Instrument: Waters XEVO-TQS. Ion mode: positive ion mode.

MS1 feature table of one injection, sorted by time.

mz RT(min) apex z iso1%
275.092 17.93 3.4e6 - -
150.957 17.93 3.2e6 - -
183.800 17.93 3.1e6 - -
247.052 17.98 6.7e6 - -
311.646 17.98 4.3e6 - -
138.728 17.98 4.0e6 - -
154.030 17.98 3.8e6 - -
246.604 17.98 3.4e6 - -
163.313 17.98 2.8e6 - -
166.642 17.98 2.7e6 - -
338.084 18.04 7.0e6 - -
338.020 18.04 6.8e6 - -
278.677 18.04 5.6e6 - -
338.468 18.04 5.2e6 - -
338.533 18.04 5.1e6 - -
183.096 18.04 4.2e6 - -
141.802 18.04 3.9e6 - -
139.305 18.04 3.8e6 - -
153.838 18.04 3.7e6 - -
183.672 18.04 3.0e6 - -
155.310 18.09 4.2e6 - -
137.896 18.09 3.5e6 - -
354.408 18.09 3.4e6 - -
239.241 18.09 2.8e6 - -
191.162 18.09 2.8e6 - -
368.172 18.09 2.8e6 - -
126.244 18.14 6.1e6 - -
337.892 18.14 5.8e6 - -
338.661 18.14 4.3e6 - -
158.191 18.14 4.2e6 - -
154.094 18.14 4.1e6 - -
170.996 18.14 4.0e6 - -
138.088 18.14 3.8e6 - -
184.056 18.14 3.7e6 - -
185.144 18.14 3.6e6 - -
338.276 18.20 7.3e6 - -
338.404 18.20 6.3e6 - -
346.150 18.20 5.9e6 - -
346.342 18.20 4.7e6 - -
246.668 18.20 4.5e6 - -
